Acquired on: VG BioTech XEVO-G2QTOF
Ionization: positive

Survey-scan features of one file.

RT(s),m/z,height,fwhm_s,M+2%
284,835.297,3.0e2,2,-
285,191.143,4.6e2,1,-
285,878.173,4.8e2,4,-
285,633.215,3.0e2,1,-
285,692.242,4.0e2,1,-
285,449.108,4.9e2,2,-
285,635.232,3.1e2,1,-
285,877.773,5.3e2,1,-
286,163.038,3.9e2,2,-
286,611.166,3.7e2,1,-
286,632.224,5.8e2,3,-
286,1341.858,3.1e2,2,-
286,731.820,3.0e2,2,-
286,1006.647,3.2e2,1,-
286,565.216,3.0e2,3,-
286,634.235,7.2e2,2,-
286,611.178,3.2e2,2,-
286,878.358,3.0e2,1,-
287,821.273,3.9e2,1,-
287,877.779,5.1e2,2,-
287,877.975,4.4e2,1,-
287,821.293,4.1e2,1,-
287,777.264,3.5e2,1,-
287,877.989,3.2e2,1,-
287,433.117,3.8e2,1,-
287,433.109,3.6e2,2,-
288,169.977,3.6e2,2,-
288,837.296,6.1e2,2,-
288,527.188,3.1e2,2,-
288,877.572,3.0e2,2,-
289,690.221,5.3e2,2,-
289,186.956,4.7e2,2,-
289,690.209,3.7e2,1,-
289,130.965,4.6e2,1,-
289,877.767,3.5e2,1,-
289,169.978,4.0e2,4,-
289,444.607,3.0e2,2,-
290,819.266,5.0e2,1,-
290,527.193,3.2e2,1,-
290,562.411,8.0e2,3,-
290,245.120,3.8e2,1,-
290,128.950,4.2e2,1,-
291,207.159,5.0e2,2,-
291,690.229,4.7e2,2,-
291,130.965,4.9e2,1,-
291,551.237,3.3e2,1,-
291,207.153,3.9e2,1,-
291,449.116,3.1e2,0,-
292,571.256,3.0e2,1,-
292,554.255,4.6e2,1,-
292,301.624,3.2e2,3,-
292,650.203,4.7e2,1,-
292,186.956,5.3e2,1,-
292,630.201,3.3e2,1,-
292,835.266,5.2e2,1,-
293,128.951,3.9e2,3,-
293,779.263,8.0e2,2,-
293,545.196,3.3e2,1,-
293,818.268,3.0e2,1,-
294,449.106,4.9e2,3,-
294,650.200,5.7e2,1,-
294,186.961,3.1e2,2,-
294,191.143,4.8e2,3,-
295,609.166,7.9e2,3,-
295,111.021,7.1e2,1,-
295,610.161,3.4e2,1,-
295,545.203,3.1e2,1,-
295,629.192,3.5e2,1,-
295,611.171,3.5e2,2,-
295,581.214,3.5e2,1,-
295,527.194,5.2e2,3,-
296,545.208,3.2e2,2,-
296,527.187,4.6e2,1,-
296,163.040,3.9e2,2,-
296,629.198,3.8e2,1,-
297,620.241,5.7e2,2,-
297,110.022,6.4e2,1,-
298,186.959,4.0e2,1,-
298,171.992,3.0e2,3,-
298,128.950,3.6e2,3,-
298,835.262,3.2e2,1,-
299,112.017,4.7e2,2,-
299,610.174,3.1e2,1,-
300,565.171,4.4e2,1,-
300,186.956,4.0e2,2,-
300,169.978,3.9e2,3,-
300,628.179,7.3e2,2,-
300,565.188,4.2e2,1,-
300,565.212,3.8e2,0,-
301,608.159,4.1e2,0,-
301,778.254,3.3e2,1,-
301,609.173,7.1e2,0,-
301,130.968,3.5e2,1,-
302,565.176,4.0e2,1,-
302,510.178,5.3e2,1,-
302,545.213,3.8e2,1,-
302,610.165,5.6e2,1,-
302,565.207,4.8e2,2,-
302,501.196,3.6e2,1,-
302,761.119,3.1e2,1,-
302,163.041,3.4e2,1,-
303,761.133,3.5e2,2,-
303,1151.333,6.1e2,1,43
303,610.154,6.9e2,1,-
303,1249.339,5.0e2,1,-
303,191.141,3.5e2,2,-
303,481.185,6.0e2,2,-
303,589.130,5.0e2,2,-
303,1170.362,4.6e2,1,-
303,191.145,3.8e2,2,-
303,139.114,3.0e2,1,-
303,1169.339,7.7e2,1,-
303,763.134,5.0e2,3,-
303,761.147,3.1e2,1,-
303,548.205,3.8e2,2,-
303,1249.284,5.5e2,1,-
303,648.173,4.2e2,2,-
303,163.038,4.1e2,4,-
303,761.124,3.3e2,2,-
304,547.214,8.2e2,1,-
304,666.185,5.4e2,3,-
304,565.210,4.0e2,1,-
304,195.139,3.3e2,1,-
304,1153.363,3.4e2,2,-
304,1171.366,3.3e2,2,-
304,610.171,3.7e2,1,-
304,1152.330,4.7e2,2,-
304,548.199,3.8e2,2,-
304,628.161,3.1e2,1,-
304,581.205,3.0e2,1,-
304,610.145,5.3e2,2,-
304,1151.317,5.3e2,1,-
304,481.191,5.1e2,1,-
304,1152.369,4.8e2,2,-
304,595.199,3.0e2,1,-
304,1169.331,5.7e2,1,-
305,546.205,7.4e2,3,-
305,1170.366,6.5e2,1,-
305,1250.288,4.2e2,1,-
305,666.174,3.2e2,0,-
305,725.379,4.6e2,2,-
305,627.176,7.7e2,1,-
305,1251.332,3.7e2,1,-
305,1169.351,5.8e2,1,-
305,595.182,7.6e2,1,-
305,1250.319,4.4e2,2,-
306,529.197,6.6e2,1,-
306,1249.341,3.8e2,1,-
306,596.181,3.1e2,1,-
306,634.219,7.1e2,1,-
306,511.181,4.7e2,1,-
306,589.129,3.7e2,2,-
306,595.171,3.3e2,1,-
306,547.205,7.2e2,1,-
306,191.143,7.1e2,3,-
306,615.194,4.4e2,1,-
307,497.231,5.1e2,1,-
307,497.208,5.7e2,2,-
307,511.197,4.2e2,1,-
307,763.133,4.4e2,1,-
307,637.176,3.4e2,2,-
307,595.192,6.1e2,2,-
307,627.172,3.8e2,1,-
307,763.145,3.5e2,1,-
307,515.222,3.3e2,1,-
307,110.021,3.1e2,2,-
307,642.172,4.4e2,1,-
308,547.207,4.4e2,1,-
308,1133.324,4.0e2,1,-
308,1256.375,3.0e2,3,-
308,254.152,3.1e2,1,-
308,463.177,4.4e2,1,-
308,565.205,7.5e2,1,-
308,650.188,5.0e2,1,-
308,1121.384,3.1e2,1,30
308,761.132,4.1e2,1,-
309,818.270,6.4e2,1,-
309,254.156,4.7e2,1,-
309,626.286,3.1e2,1,-
309,493.174,8.0e2,2,-
309,362.096,6.8e2,4,-
309,1133.310,5.1e2,1,-
309,158.964,4.1e2,1,-
309,1116.326,6.9e2,2,-
309,614.195,5.5e2,1,-
309,1133.334,3.8e2,2,-
309,632.233,5.9e2,1,-
309,1019.343,4.7e2,2,-
309,527.179,4.8e2,1,-
309,1090.401,3.6e2,0,-
309,254.151,3.3e2,1,-
309,439.141,3.1e2,1,-
309,581.214,5.3e2,2,-
309,550.201,4.8e2,2,-
309,512.196,4.6e2,2,-
309,1117.298,3.0e2,1,-
310,591.146,4.4e2,3,-
310,1019.388,3.5e2,1,-
310,483.190,3.7e2,2,-
310,362.107,3.5e2,1,-
310,650.177,6.9e2,1,-
310,627.272,3.6e2,3,-
310,581.205,8.0e2,3,-
310,643.184,4.7e2,1,-
310,550.212,4.4e2,2,-
310,763.134,3.3e2,1,-
310,1089.370,4.4e2,2,-
310,463.178,7.0e2,1,-
311,609.148,8.0e2,1,-
311,613.201,5.8e2,1,-
311,1018.383,5.1e2,1,-
311,650.183,4.8e2,1,-
311,537.211,3.0e2,2,-
311,1115.314,7.9e2,1,-
311,663.123,7.8e2,4,-
311,623.146,5.6e2,1,-
311,527.189,5.3e2,1,-
311,537.220,3.2e2,1,-
311,1019.368,3.7e2,2,-
311,632.211,4.7e2,1,-
311,820.279,3.3e2,2,-
311,649.194,5.9e2,1,-
311,493.174,4.7e2,1,-
311,527.195,4.3e2,4,-
312,632.230,4.1e2,1,-
312,623.151,4.2e2,1,-
312,1018.365,6.1e2,0,-
312,626.269,5.2e2,2,-
312,439.286,3.6e2,0,-
312,591.156,3.3e2,2,-
312,590.149,3.5e2,2,-
313,451.210,4.1e2,3,-
313,526.204,3.1e2,2,-
314,451.215,5.8e2,2,-
314,495.215,3.5e2,2,-
314,609.134,4.0e2,2,-
314,643.186,3.4e2,1,-
314,451.202,3.0e2,2,-
314,612.181,4.4e2,2,-
314,576.296,3.8e2,1,-
314,525.178,4.3e2,1,-
314,593.149,4.1e2,1,-
314,1115.298,3.6e2,1,-
314,663.098,3.4e2,1,-
314,762.267,7.9e2,2,-
314,763.131,4.2e2,4,-
314,512.177,3.0e2,1,-
314,663.111,6.1e2,4,-
315,576.304,3.8e2,1,-
315,130.967,3.2e2,3,-
315,563.188,6.0e2,1,-
315,663.121,5.3e2,1,-
315,643.197,3.7e2,1,-
315,529.199,3.6e2,1,-
315,554.239,3.8e2,1,-
315,610.155,4.9e2,1,-
316,595.191,3.7e2,1,-
316,1017.338,7.5e2,1,-
316,111.020,6.1e2,2,-
316,1018.329,3.0e2,1,-
316,642.176,7.4e2,1,-
316,636.313,6.4e2,2,-
316,110.020,3.7e2,1,-
316,762.254,4.8e2,0,-
316,563.197,3.8e2,1,-
317,761.267,7.4e2,1,-
317,598.199,4.2e2,2,-
317,495.195,4.0e2,3,-
317,466.185,3.0e2,1,-
317,819.274,3.4e2,2,-
317,636.329,3.3e2,1,-
317,1119.371,3.1e2,1,-
317,1119.336,3.7e2,1,-
317,818.282,7.9e2,2,-
317,1217.308,3.2e2,1,-
318,636.318,3.9e2,1,-
318,467.167,3.1e2,2,-
318,111.023,3.5e2,1,-
318,495.181,3.1e2,1,-
318,634.306,3.0e2,1,-
318,1139.357,7.8e2,1,-
318,747.134,4.8e2,2,-
318,608.151,4.8e2,1,-
318,466.191,7.0e2,1,-
318,1139.338,5.8e2,1,-
318,513.195,4.9e2,2,-
318,467.175,4.2e2,0,-
318,491.178,3.7e2,1,-
318,529.208,7.8e2,3,-
318,449.199,3.7e2,1,-
318,163.040,3.4e2,3,-
318,616.291,6.0e2,2,-
318,617.303,4.3e2,2,-
318,632.183,3.0e2,3,-
318,1139.390,6.3e2,1,-
318,1119.355,5.4e2,3,-
318,573.141,6.8e2,2,-
318,607.134,5.8e2,1,-
318,475.174,4.6e2,3,-
319,467.205,3.5e2,2,-
319,453.259,4.0e2,2,-
319,1217.319,6.3e2,1,-
319,818.279,4.3e2,1,-
319,467.177,3.1e2,0,-
319,612.174,3.7e2,1,-
319,749.135,3.0e2,2,-
319,745.127,3.0e2,2,-
319,527.190,3.8e2,1,-
319,1218.343,3.1e2,1,-
319,529.196,5.0e2,1,-
319,583.220,3.4e2,1,-
319,1120.362,4.4e2,2,-
319,449.186,3.3e2,1,-
319,747.145,4.9e2,2,-
320,631.263,3.3e2,1,-
320,747.136,4.6e2,3,-
320,1119.335,4.3e2,1,-
320,495.184,3.7e2,1,-
320,158.964,3.8e2,1,-
320,650.193,6.4e2,1,-
320,466.197,3.8e2,3,-
320,1139.361,6.1e2,1,-
320,749.116,3.4e2,1,-
320,1119.320,3.2e2,1,-
320,110.022,3.1e2,1,-
320,631.283,3.9e2,1,-
320,466.190,3.7e2,1,-
321,650.189,7.8e2,1,-
321,583.226,4.8e2,3,-
321,484.200,4.6e2,2,-
321,155.105,3.4e2,1,-
321,363.106,5.7e2,3,-
321,510.192,3.7e2,1,-
321,110.018,3.0e2,0,-
322,613.205,3.4e2,1,-
322,513.205,5.7e2,1,-
322,650.198,6.5e2,2,-
323,110.020,3.4e2,1,-
323,611.169,4.1e2,2,-
323,497.217,3.0e2,3,-
323,484.211,3.3e2,1,-
323,515.228,3.0e2,1,-
323,185.153,5.5e2,2,-
323,595.181,6.1e2,1,25
323,130.967,3.3e2,4,-
323,613.196,6.0e2,3,-
323,112.017,4.4e2,4,-
324,167.143,3.9e2,2,-
324,579.199,6.4e2,2,-
324,592.143,5.3e2,1,-
324,547.197,3.1e2,1,-
324,155.105,3.1e2,2,-
324,509.180,5.6e2,1,-
324,503.212,3.7e2,3,-
324,621.177,4.4e2,2,-
324,483.192,3.4e2,1,-
324,568.221,3.4e2,1,-
325,110.021,3.6e2,1,-
325,503.202,3.8e2,1,-
325,547.206,4.6e2,1,-
325,579.188,7.5e2,5,-
325,493.190,3.2e2,1,-
325,491.169,3.0e2,1,-
326,545.209,5.8e2,1,-
326,487.199,3.5e2,1,-
326,503.208,6.2e2,2,-
326,608.161,4.9e2,1,-
326,494.291,4.1e2,2,-
326,609.175,3.7e2,1,-
327,491.170,4.3e2,1,-
327,638.196,3.4e2,1,-
327,593.165,6.2e2,1,-
327,487.191,3.6e2,1,-
327,513.235,3.7e2,1,-
327,111.018,3.1e2,1,-
327,513.224,5.1e2,2,-
328,295.107,3.3e2,1,-
328,1153.361,7.1e2,1,-
328,494.300,4.5e2,1,-
328,503.223,3.3e2,1,-
328,667.169,3.2e2,2,-
328,466.269,5.1e2,1,-
328,185.153,4.1e2,2,-
328,609.166,3.6e2,2,-
328,640.199,3.7e2,1,-
328,487.197,3.2e2,1,-
328,155.106,4.0e2,2,-
328,504.214,3.2e2,2,-
328,569.238,3.2e2,1,-
328,513.215,3.7e2,1,-
328,569.218,3.7e2,2,-
328,137.133,4.3e2,3,-
328,579.189,4.2e2,2,-
329,503.209,8.5e2,3,-
329,761.120,3.4e2,1,-
329,1154.356,5.1e2,2,-
329,167.145,3.6e2,1,-
329,500.201,3.5e2,1,-
329,1133.343,3.5e2,1,42
329,765.144,3.3e2,1,-
